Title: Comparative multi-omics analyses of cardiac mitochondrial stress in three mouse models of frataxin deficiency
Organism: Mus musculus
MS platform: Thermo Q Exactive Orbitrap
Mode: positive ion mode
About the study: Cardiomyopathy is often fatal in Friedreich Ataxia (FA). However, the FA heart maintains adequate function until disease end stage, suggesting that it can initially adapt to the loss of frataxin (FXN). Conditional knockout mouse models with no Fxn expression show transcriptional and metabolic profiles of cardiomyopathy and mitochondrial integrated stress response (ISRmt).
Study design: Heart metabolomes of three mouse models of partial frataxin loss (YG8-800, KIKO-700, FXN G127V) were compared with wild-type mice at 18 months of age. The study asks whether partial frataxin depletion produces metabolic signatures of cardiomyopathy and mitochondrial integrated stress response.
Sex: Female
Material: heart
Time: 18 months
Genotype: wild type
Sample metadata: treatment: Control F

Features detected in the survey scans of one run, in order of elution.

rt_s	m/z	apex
607	91.052	1.2e5
607	182.081	1.1e5
607	492.235	9.9e4
608	74.060	4.1e5
608	114.062	3.7e5
608	547.268	2.4e5
608	127.032	1.9e5
608	128.045	1.7e5
608	129.102	1.6e5
608	126.067	1.2e5
608	178.071	1.2e5
608	286.132	1.1e5
608	279.093	9.2e4
609	343.164	4.3e5
609	245.107	4.3e5
609	249.156	4.3e5
609	190.130	4.1e5
609	184.090	1.2e5
609	86.071	8.8e4
609	161.092	8.2e4
609	776.355	8.2e4
609	118.123	8.0e4
609	116.067	4.5e4
609	325.154	3.9e4
610	114.070	4.3e5
610	227.125	1.3e5
610	640.266	1.3e5
610	111.092	6.9e4
612	383.147	3.3e5
612	114.055	1.4e5
612	531.179	1.1e5
612	156.138	1.0e5
612	307.110	7.8e4
613	400.109	2.0e5
613	287.146	2.0e5
613	272.017	1.5e5
613	176.041	1.4e5
613	481.166	1.1e5
613	177.123	9.9e4
613	234.055	7.4e4
613	459.185	6.3e4
613	157.097	5.9e4
614	291.022	3.1e5
614	102.066	2.4e5
614	234.077	1.2e5
614	200.041	1.1e5
614	213.072	9.1e4
614	167.082	8.9e4
614	199.039	8.3e4
614	229.050	8.2e4
614	228.054	8.2e4
614	153.139	6.7e4
614	268.051	6.5e4
614	309.069	6.4e4
614	103.087	6.2e4
614	147.096	5.8e4
614	177.066	5.4e4
614	191.164	5.3e4
614	181.097	5.3e4
614	94.053	5.3e4
614	199.108	3.3e4
615	105.042	2.2e5
615	139.018	1.7e5
615	144.066	1.5e5
615	225.072	1.4e5
615	98.984	1.4e5
615	203.114	8.3e4
615	117.066	5.9e4
615	191.128	5.8e4
615	420.332	5.7e4
615	75.100	5.5e4
615	235.154	5.5e4
615	210.113	5.1e4
615	210.170	5.0e4
615	85.028	5.0e4
615	241.227	4.8e4
615	222.005	4.6e4
617	204.123	4.4e5
617	140.011	3.8e5
617	227.223	3.1e5
617	173.021	2.6e5
617	246.181	2.6e5
617	160.133	2.5e5
617	356.078	2.2e5
617	180.087	1.9e5
617	153.033	1.5e5
617	336.105	1.2e5
617	132.091	1.1e5
617	72.081	1.0e5
617	203.223	1.0e5
617	126.103	9.2e4
617	82.048	7.3e4
617	111.075	6.8e4
617	157.134	6.7e4
617	513.126	6.7e4
617	183.062	5.5e4
617	207.159	5.0e4
617	198.113	4.7e4
617	100.039	4.3e4
617	308.091	4.3e4
